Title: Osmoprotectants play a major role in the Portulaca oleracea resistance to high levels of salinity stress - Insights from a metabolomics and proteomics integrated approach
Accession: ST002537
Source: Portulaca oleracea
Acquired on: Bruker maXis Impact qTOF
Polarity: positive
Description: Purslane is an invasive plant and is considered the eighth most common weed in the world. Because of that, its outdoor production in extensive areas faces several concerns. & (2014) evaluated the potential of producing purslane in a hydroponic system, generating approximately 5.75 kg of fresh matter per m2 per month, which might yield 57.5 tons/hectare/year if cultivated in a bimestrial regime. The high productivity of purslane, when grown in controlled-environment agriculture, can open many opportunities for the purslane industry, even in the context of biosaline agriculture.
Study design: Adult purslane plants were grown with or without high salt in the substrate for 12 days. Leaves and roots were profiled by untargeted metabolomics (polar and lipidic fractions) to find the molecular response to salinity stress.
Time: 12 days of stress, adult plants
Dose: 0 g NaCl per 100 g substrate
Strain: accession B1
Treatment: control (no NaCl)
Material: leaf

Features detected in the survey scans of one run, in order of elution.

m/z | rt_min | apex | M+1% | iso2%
582.4 | 0.77 | 2.8e3 | - | -
317.0 | 0.77 | 2.8e3 | - | -
375.0 | 0.77 | 2.7e3 | - | -
498.9 | 0.77 | 2.5e3 | - | -
449.9 | 0.77 | 2.4e3 | - | -
496.9 | 0.77 | 2.3e3 | - | -
707.9 | 0.77 | 2.3e3 | - | -
158.0 | 0.77 | 2.2e3 | - | -
272.0 | 0.77 | 2.1e3 | - | -
545.9 | 0.77 | 2.1e3 | - | -
869.8 | 0.77 | 2.1e3 | - | -
649.4 | 0.77 | 2.0e3 | - | -
868.8 | 0.77 | 2.0e3 | - | -
471.9 | 0.77 | 2.0e3 | - | -
535.9 | 0.77 | 1.8e3 | - | -
534.9 | 0.77 | 1.8e3 | - | -
659.9 | 0.77 | 1.8e3 | - | -
225.0 | 0.77 | 1.7e3 | - | -
273.0 | 0.77 | 1.6e3 | - | -
630.9 | 0.77 | 1.6e3 | - | -
755.4 | 0.77 | 1.5e3 | - | -
726.9 | 0.77 | 1.4e3 | - | -
499.9 | 0.77 | 1.4e3 | - | -
614.9 | 0.77 | 1.4e3 | - | -
137.0 | 0.77 | 1.3e3 | - | -
544.9 | 0.77 | 2.9e3 | - | -
413.9 | 0.77 | 2.8e3 | - | -
543.9 | 0.77 | 2.7e3 | - | -
706.9 | 0.77 | 2.6e3 | - | -
284.0 | 0.77 | 2.3e3 | - | -
161.1 | 0.77 | 2.1e3 | - | -
554.4 | 0.77 | 2.1e3 | - | -
471.0 | 0.77 | 1.9e3 | - | -
658.9 | 0.77 | 1.9e3 | - | -
446.0 | 0.77 | 1.8e3 | - | -
569.4 | 0.77 | 1.8e3 | - | -
568.9 | 0.77 | 1.8e3 | - | -
273.0 | 0.77 | 1.8e3 | - | -
102.0 | 0.77 | 1.6e3 | - | -
557.9 | 0.77 | 1.6e3 | - | -
472.9 | 0.77 | 1.6e3 | - | -
493.9 | 0.77 | 1.6e3 | - | -
140.1 | 0.77 | 1.5e3 | - | -
94.0 | 0.77 | 1.4e3 | - | -
697.9 | 0.77 | 1.4e3 | - | -
725.9 | 0.77 | 1.3e3 | - | -
90.5 | 0.78 | 2.9e3 | - | -
556.4 | 0.78 | 2.7e3 | - | -
518.9 | 0.78 | 2.6e3 | - | -
610.9 | 0.78 | 2.0e3 | - | -
156.0 | 0.78 | 1.5e3 | - | -
532.9 | 0.78 | 1.4e3 | - | -
628.9 | 0.79 | 1.9e3 | - | -
109.6 | 0.79 | 1.8e3 | - | -
377.0 | 0.79 | 1.8e3 | - | -
101.0 | 0.79 | 2.3e3 | - | -
159.0 | 0.80 | 2.8e3 | - | -
177.0 | 0.80 | 1.9e3 | - | -
160.0 | 0.81 | 2.0e3 | - | -
103.1 | 0.82 | 1.7e3 | - | -
404.8 | 0.84 | 2.7e3 | - | -
488.8 | 0.84 | 2.2e3 | - | -
388.9 | 0.84 | 1.4e3 | - | -
474.8 | 0.84 | 1.3e3 | - | -
526.8 | 0.84 | 2.1e3 | - | -
238.9 | 0.84 | 1.9e3 | - | -
358.8 | 0.84 | 1.4e3 | - | -
175.1 | 0.88 | 2.2e3 | - | -
179.0 | 0.89 | 2.6e3 | - | -
119.1 | 0.89 | 1.4e3 | - | -
221.0 | 0.89 | 1.4e3 | - | -
249.0 | 0.90 | 2.7e3 | - | -
159.0 | 0.91 | 1.5e3 | - | -
106.0 | 0.91 | 2.9e3 | - | -
399.0 | 0.91 | 1.6e3 | - | -
116.0 | 0.93 | 2.8e3 | - | -
243.0 | 0.93 | 2.1e3 | - | -
416.9 | 0.93 | 1.7e3 | - | -
117.0 | 0.94 | 2.8e3 | - | -
119.1 | 0.96 | 1.6e3 | - | -
223.1 | 0.96 | 2.6e3 | - | -
253.1 | 0.96 | 2.2e3 | - | -
225.0 | 0.96 | 1.9e3 | - | -
258.1 | 0.97 | 2.3e3 | - | -
120.1 | 0.98 | 1.7e3 | - | -
251.9 | 0.98 | 1.6e3 | - | -
220.0 | 0.98 | 2.5e3 | - | -
328.1 | 0.99 | 2.4e3 | - | -
175.1 | 1.00 | 2.0e3 | - | -
203.0 | 1.00 | 1.8e3 | - | -
212.1 | 1.00 | 2.7e3 | - | -
217.1 | 1.00 | 2.1e3 | - | -
292.0 | 1.00 | 1.7e3 | - | -
306.0 | 1.01 | 2.4e3 | - | -
233.1 | 1.01 | 1.4e3 | - | -
322.0 | 1.01 | 2.0e3 | - | -
444.0 | 1.02 | 2.3e3 | - | -
233.1 | 1.02 | 1.9e3 | - | -
210.1 | 1.02 | 1.5e3 | - | -
414.0 | 1.02 | 2.8e3 | - | -
99.0 | 1.03 | 2.5e3 | - | -
175.1 | 1.03 | 2.6e3 | - | -
102.1 | 1.09 | 1.3e3 | - | -
119.1 | 1.10 | 1.4e3 | - | -
350.0 | 1.11 | 1.9e3 | - | -
142.0 | 1.12 | 1.1e3 | - | -
471.1 | 1.12 | 2.2e3 | - | -
263.0 | 1.14 | 1.7e3 | - | -
190.0 | 1.15 | 2.4e3 | - | -
129.0 | 1.16 | 2.3e3 | - | -
225.1 | 1.17 | 2.1e3 | - | -
157.0 | 1.17 | 1.9e3 | - | -
115.0 | 1.17 | 1.3e3 | - | -
255.1 | 1.17 | 2.5e3 | - | -
272.1 | 1.17 | 1.6e3 | - | -
143.0 | 1.18 | 1.7e3 | - | -
302.1 | 1.18 | 2.4e3 | - | -
119.1 | 1.18 | 1.8e3 | - | -
285.2 | 1.18 | 1.5e3 | - | -
307.1 | 1.18 | 1.4e3 | - | -
259.1 | 1.19 | 1.4e3 | - | -
702.3 | 1.20 | 2.9e3 | - | -
289.1 | 1.20 | 2.1e3 | - | -
332.2 | 1.20 | 1.9e3 | - | -
343.1 | 1.20 | 1.8e3 | - | -
85.0 | 1.20 | 2.1e3 | - | -
738.2 | 1.20 | 1.5e3 | - | -
396.0 | 1.21 | 2.7e3 | - | -
193.0 | 1.21 | 1.5e3 | - | -
175.0 | 1.21 | 1.3e3 | - | -
142.0 | 1.25 | 1.6e3 | - | -
263.0 | 1.28 | 1.3e3 | - | -
153.1 | 1.33 | 1.1e3 | - | -
396.0 | 1.36 | 2.0e3 | - | -
293.0 | 1.43 | 2.1e3 | - | -
135.0 | 1.44 | 2.6e3 | - | -
206.0 | 1.45 | 1.4e3 | - | -
291.0 | 1.45 | 1.4e3 | - | -
117.0 | 1.46 | 2.8e3 | - | -
215.0 | 1.48 | 2.1e3 | - | -
380.0 | 1.48 | 1.4e3 | - | -
340.1 | 1.49 | 1.8e3 | - | -
129.0 | 1.50 | 1.8e3 | - | -
210.1 | 1.51 | 2.4e3 | - | -
193.0 | 1.51 | 1.4e3 | - | -
175.0 | 1.51 | 2.9e3 | - | -
225.1 | 1.56 | 1.5e3 | - | -
522.2 | 1.56 | 1.3e3 | - | -
142.0 | 1.58 | 1.8e3 | - | -
305.1 | 1.63 | 1.3e3 | - | -
142.0 | 1.64 | 1.9e3 | - | -
265.1 | 1.65 | 2.2e3 | - | -
119.1 | 1.66 | 1.4e3 | - | -
203.0 | 1.67 | 1.3e3 | - | -
325.1 | 1.70 | 2.2e3 | - | -
527.2 | 1.71 | 2.4e3 | - | -
163.1 | 1.72 | 1.7e3 | - | -
662.2 | 1.73 | 1.9e3 | - | -
275.1 | 1.74 | 2.7e3 | - | -
225.1 | 1.75 | 1.3e3 | - | -
189.0 | 1.76 | 1.7e3 | - | -
119.1 | 1.84 | 1.5e3 | - | -
203.0 | 1.91 | 1.2e3 | - | -
622.2 | 1.93 | 2.0e3 | - | -
142.0 | 2.06 | 1.8e3 | - | -
225.1 | 2.16 | 1.1e3 | - | -
203.0 | 2.24 | 1.2e3 | - | -
119.1 | 2.29 | 1.3e3 | - | -
149.0 | 2.36 | 2.2e3 | - | -
285.3 | 2.36 | 1.0e3 | - | -
142.0 | 2.37 | 1.4e3 | - | -
225.1 | 2.48 | 1.6e3 | - | -
395.0 | 2.53 | 2.1e3 | - | -
647.0 | 2.54 | 2.2e3 | - | -
292.0 | 2.54 | 2.0e3 | - | -
148.0 | 2.55 | 1.7e3 | - | -
615.0 | 2.56 | 2.3e3 | - | -
630.0 | 2.56 | 2.1e3 | - | -
385.1 | 2.56 | 1.9e3 | - | -
536.0 | 2.58 | 1.4e3 | - | -
631.0 | 2.58 | 2.3e3 | - | -
140.0 | 2.58 | 2.0e3 | - | -
441.0 | 2.59 | 2.3e3 | - | -
404.0 | 2.59 | 1.5e3 | - | -
119.1 | 2.59 | 1.6e3 | - | -
231.0 | 2.60 | 2.5e3 | - | -
137.1 | 2.63 | 2.2e3 | - | -
154.1 | 2.63 | 2.2e3 | - | -
142.0 | 2.70 | 1.7e3 | - | -
169.0 | 2.73 | 1.3e3 | - | -
243.0 | 2.77 | 1.3e3 | - | -
187.0 | 2.79 | 2.6e3 | - | -
103.1 | 2.82 | 2.3e3 | - | -
119.1 | 2.86 | 1.6e3 | - | -
119.1 | 2.93 | 1.8e3 | - | -
175.0 | 2.98 | 1.2e3 | - | -
142.0 | 3.02 | 2.0e3 | - | -
159.0 | 3.16 | 1.3e3 | - | -
119.1 | 3.30 | 1.9e3 | - | -
142.0 | 3.30 | 1.6e3 | - | -
